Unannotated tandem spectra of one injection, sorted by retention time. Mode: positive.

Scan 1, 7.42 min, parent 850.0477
STRONG [over 20%] | 808.0070 808.9938 655.9861 229.9208 411.9557 266.9294
WEAK [up to 20%] | 146.9824 453.8723 345.9280 485.2611

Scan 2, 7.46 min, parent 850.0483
STRONG [over 20%] | 807.9989 850.0431 184.0781
WEAK [up to 20%] | 299.9341 113.0657 829.7012 675.9741 542.4887 380.2477 393.1916

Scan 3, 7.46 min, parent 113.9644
STRONG [over 20%] | 113.9652
WEAK [up to 20%] | 100.0066 99.0073

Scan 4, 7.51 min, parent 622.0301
STRONG [over 20%] | 622.0302
WEAK [up to 20%] | 477.9936 331.9582 540.0142 393.9684 476.9996 229.9275 131.9583 479.0000 456.7687

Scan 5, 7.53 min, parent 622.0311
STRONG [over 20%] | 622.0286
WEAK [up to 20%] | 540.0085 248.9177 247.9328 180.9638 269.9337 229.9214 477.9818 475.9961 287.9522

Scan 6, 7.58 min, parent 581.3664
STRONG [over 20%] | 581.3667
WEAK [up to 20%] | 171.0671 199.0945 310.9890 347.1723 509.2720 243.1231 396.2770 578.4059 359.6939

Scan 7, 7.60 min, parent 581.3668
STRONG [over 20%] | 581.3668
WEAK [up to 20%] | 200.1020 243.1235 214.1337 547.0168 311.2549 413.2341 546.4028 525.3677 356.0786

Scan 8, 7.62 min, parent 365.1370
STRONG [over 20%] | 365.1383 184.0730
WEAK [up to 20%] | 340.8954 117.0497 274.1998 292.0201 140.0685 262.2468 264.2757 361.8658

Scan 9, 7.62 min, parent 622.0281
STRONG [over 20%] | 622.0274
WEAK [up to 20%] | 274.9319 540.0079 285.9544 229.9209 413.9681 477.9914 306.9205 351.9546 186.9656

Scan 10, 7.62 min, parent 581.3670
STRONG [over 20%] | 581.3736
WEAK [up to 20%] | 265.7824 238.0824 558.3554 80.9530 85.0271 507.9065 208.0739 215.0900 181.0536

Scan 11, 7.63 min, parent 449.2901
STRONG [over 20%] | 449.2888
WEAK [up to 20%] | 355.1664 333.2061 183.0052 370.0558 165.0269 192.9527 372.8834 411.0563 413.2798

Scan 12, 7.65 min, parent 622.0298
STRONG [over 20%] | 622.0303
WEAK [up to 20%] | 246.9190 393.9700 269.9391 558.0182 211.9418 287.9514 496.0140 274.9283 399.8660

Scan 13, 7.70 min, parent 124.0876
STRONG [over 20%] | 124.0890
WEAK [up to 20%] | 84.9606 82.9118 113.9576

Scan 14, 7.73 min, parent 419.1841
STRONG [over 20%] | 370.2285 104.1136 86.0964 390.7731 384.8132 286.0994 143.0132 367.1907 367.2156 417.2692

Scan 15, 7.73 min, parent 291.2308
STRONG [over 20%] | 291.2318
WEAK [up to 20%] | 251.0075 171.0366 179.1039 157.0265 81.0689 175.1546 86.9888 242.2487 249.2282

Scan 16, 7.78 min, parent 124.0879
STRONG [over 20%] | 124.0882
WEAK [up to 20%] | 84.9602

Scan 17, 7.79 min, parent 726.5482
STRONG [over 20%] | 184.0746
WEAK [up to 20%] | 185.0776 542.4836 125.0003 726.5393 337.2756 585.5134 123.1202 81.0712 380.8238

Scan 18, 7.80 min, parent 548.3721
STRONG [over 20%] | 548.3760 104.1077 184.0767
WEAK [up to 20%] | 124.9987 526.9915 537.0065 530.3662 448.7923 378.1964 339.9425

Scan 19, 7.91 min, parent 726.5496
STRONG [over 20%] | 184.0742
WEAK [up to 20%] | 125.0009 542.4885 390.2820 338.2782 86.0974 185.0778 146.9807 585.5166

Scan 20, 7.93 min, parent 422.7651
STRONG [over 20%] | 367.1906 85.0282 194.1404 297.0689 121.1102 265.2563 189.0091 313.0610 252.2639 295.1202

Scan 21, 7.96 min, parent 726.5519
STRONG [over 20%] | 184.0750
WEAK [up to 20%] | 337.2721 726.5550 390.2772 185.0803 542.5005 125.0010

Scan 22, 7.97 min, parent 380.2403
STRONG [over 20%] | 380.2424 184.0716 104.1063
WEAK [up to 20%] | 303.1751 378.1903 170.1043 357.1879 170.9121 177.0050 219.1720

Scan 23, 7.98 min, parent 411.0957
STRONG [over 20%] | 411.0998 339.1943
WEAK [up to 20%] | 337.2081 295.1150 167.0225 352.9141 137.0001 133.0317 380.2647 135.1171

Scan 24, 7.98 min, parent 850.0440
STRONG [over 20%] | 808.0012 808.9954
WEAK [up to 20%] | 184.0763 754.1888 340.9283 543.9476 198.0813 319.9359 236.9753 533.1233

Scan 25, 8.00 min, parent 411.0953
STRONG [over 20%] | 411.0941
WEAK [up to 20%] | 393.2433 162.9525 409.2321 337.2003 182.0793 262.2592 319.1920 238.9358 338.2236

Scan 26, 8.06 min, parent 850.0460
STRONG [over 20%] | 807.9943 850.0488 184.0737
WEAK [up to 20%] | 319.9336 808.9964 92.9459 423.2750 810.0033 543.9606 196.8631

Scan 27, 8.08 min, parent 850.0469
STRONG [over 20%] | 808.0083 236.9613 809.0194 850.0533
WEAK [up to 20%] | 86.0977 245.9339 745.6102 425.2650 847.0901 185.0894

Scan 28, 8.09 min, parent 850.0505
STRONG [over 20%] | 808.0152 184.0703 543.9677 809.0004
WEAK [up to 20%] | 317.9430 563.9613 427.0398 189.9596 803.4217 750.5604

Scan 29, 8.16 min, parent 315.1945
STRONG [over 20%] | 315.1977
WEAK [up to 20%] | 313.2163 105.9209 200.9333 221.1853 245.1573 281.8903 211.2084 289.1725 297.1387

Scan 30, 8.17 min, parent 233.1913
STRONG [over 20%] | 233.1883
WEAK [up to 20%] | 217.1615 83.0863 161.0999 201.0911 163.0638 95.0834 143.0847 175.9792 143.9997

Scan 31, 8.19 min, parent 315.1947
STRONG [over 20%] | 315.1940
WEAK [up to 20%] | 97.1017 304.1350 257.2471 293.1835 161.0082 288.8796 145.0511 231.9334 255.1599

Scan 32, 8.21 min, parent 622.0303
STRONG [over 20%] | 622.0300
WEAK [up to 20%] | 540.0065 162.9629 477.9973 331.9518 245.9376 225.9361 350.9604 413.9813 227.9214

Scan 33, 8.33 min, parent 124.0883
STRONG [over 20%] | 124.0879
WEAK [up to 20%] | 116.9696 111.0436 97.9522

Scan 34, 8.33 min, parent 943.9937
STRONG [over 20%] | 944.0016 828.5636 162.9476
WEAK [up to 20%] | 645.4738 441.2411 436.0027 755.0443 240.0259 637.0995 131.0850

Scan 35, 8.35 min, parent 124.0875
STRONG [over 20%] | 124.0874
WEAK [up to 20%] | 83.0613

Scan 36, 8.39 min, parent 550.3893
STRONG [over 20%] | 184.0756 550.3907 104.1080
WEAK [up to 20%] | 527.9943 367.1985 209.0510 451.2977 507.5008 152.1452 500.4962

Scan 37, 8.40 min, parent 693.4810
STRONG [over 20%] | 693.4764
WEAK [up to 20%] | 184.0688 232.0827 125.0052 690.5735 557.2684 593.8965 393.9505 82.9460 518.9449

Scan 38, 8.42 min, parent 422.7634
STRONG [over 20%] | 367.1996 422.7616 297.0844 412.2794 184.0742 347.2092 98.9785 371.2661 372.3015 380.2879

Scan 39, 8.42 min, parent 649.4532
STRONG [over 20%] | 649.4509
WEAK [up to 20%] | 184.0691 466.2491 481.0499 435.3410 455.1699 572.3404 156.9937 273.8653 341.3100

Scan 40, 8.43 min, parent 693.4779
STRONG [over 20%] | 693.4799 184.0717
WEAK [up to 20%] | 291.1930 124.9986 265.9153 467.0050 86.0965 164.9202 690.5077 275.1114

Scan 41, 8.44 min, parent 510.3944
STRONG [over 20%] | 104.1073 510.3965 184.0763 508.3882 125.0012
WEAK [up to 20%] | 496.3673 507.3806 212.9162 432.2169 477.7236

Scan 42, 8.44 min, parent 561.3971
STRONG [over 20%] | 561.4013
WEAK [up to 20%] | 415.2285 261.2333 253.0728 125.0008 289.0700 433.2367 526.9523 127.0219 186.9389

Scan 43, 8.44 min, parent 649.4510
STRONG [over 20%] | 649.4594 646.4084
WEAK [up to 20%] | 184.0731 647.2916 321.7822 440.8528 612.1664 423.2086 607.1563 616.2664

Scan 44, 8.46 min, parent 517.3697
STRONG [over 20%] | 517.3732
WEAK [up to 20%] | 104.0117 185.0566 277.0970 257.9106 348.9655 368.2106 231.0420 428.2957 506.3581

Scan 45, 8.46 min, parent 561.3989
STRONG [over 20%] | 561.3989
WEAK [up to 20%] | 320.1177 337.2381 79.0549 259.0930 277.1544 304.9543 377.4522 382.0616 298.0216

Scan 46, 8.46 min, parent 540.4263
STRONG [over 20%] | 540.4343 340.3238 507.9990 341.3278 537.3400 367.1975
WEAK [up to 20%] | 283.2574 537.2695 244.9086 171.0811

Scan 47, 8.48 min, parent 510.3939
STRONG [over 20%] | 508.3766 510.3963 104.1073 86.0980 184.0740
WEAK [up to 20%] | 125.0037 181.0251 406.9407 151.0165 318.1957

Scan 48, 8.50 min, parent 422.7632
STRONG [over 20%] | 367.1961 184.0750
WEAK [up to 20%] | 86.0973 421.2061 133.0859 422.7632 181.0277 407.3528 332.2226 407.3255

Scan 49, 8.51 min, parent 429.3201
STRONG [over 20%] | 429.3195
WEAK [up to 20%] | 184.0716 382.1859 380.7661 83.0241 86.0951 169.0031 154.9599 261.0952 355.2203

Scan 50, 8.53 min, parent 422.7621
STRONG [over 20%] | 367.1954
WEAK [up to 20%] | 191.0372 184.0740 368.1958 421.2153 337.1459 420.9914 262.8456 181.1541 319.1953

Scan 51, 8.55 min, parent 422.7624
STRONG [over 20%] | 367.1942 422.7647 368.2085 125.0008
WEAK [up to 20%] | 95.0841 353.1964 264.2721 314.2103 224.0847 304.8253

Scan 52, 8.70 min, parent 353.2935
STRONG [over 20%] | 184.0729 264.2701
WEAK [up to 20%] | 262.2611 331.3070 186.0801 182.1279 109.1042 185.0816 236.2404 184.0260

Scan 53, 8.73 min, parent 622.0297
STRONG [over 20%] | 622.0328
WEAK [up to 20%] | 229.9241 125.9933 245.9374 477.9926 540.0081 244.9267 206.9674 353.2086 311.9456

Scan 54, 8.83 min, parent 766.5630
STRONG [over 20%] | 184.0748
WEAK [up to 20%] | 766.5557 764.5503 124.9976 583.4636 725.5599 146.9856 247.2107

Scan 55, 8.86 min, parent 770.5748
STRONG [over 20%] | 184.0748
WEAK [up to 20%] | 770.5739 185.0779 766.5447 124.9990 767.5575 768.5815 186.0717 146.9870 86.0977

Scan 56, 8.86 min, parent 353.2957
STRONG [over 20%] | 184.0762 264.2693 265.2711 344.2992 85.1023
WEAK [up to 20%] | 154.1602 124.0829 331.3087 274.9521 251.8474

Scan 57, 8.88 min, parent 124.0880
STRONG [over 20%] | 124.0876
WEAK [up to 20%] | 84.9667 107.0605 84.0576 102.9727

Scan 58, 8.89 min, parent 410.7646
STRONG [over 20%] | 343.1970 163.0166 337.2079 361.2093 362.2115 331.2158 380.2749 387.2850 342.2368 380.7800

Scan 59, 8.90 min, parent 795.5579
STRONG [over 20%] | 184.0753
WEAK [up to 20%] | 185.0781 791.5809 124.9994 86.0970 792.5689 780.5483 506.3667 478.3268 725.5476

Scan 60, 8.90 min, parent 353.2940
STRONG [over 20%] | 184.0751 264.2698
WEAK [up to 20%] | 95.0863 97.1031 82.0630 185.0771 331.3062 109.1025 351.2230 124.9994

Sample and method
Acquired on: maXis 4G
This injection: run type: blank
Project: Nobel twin study blood plasma
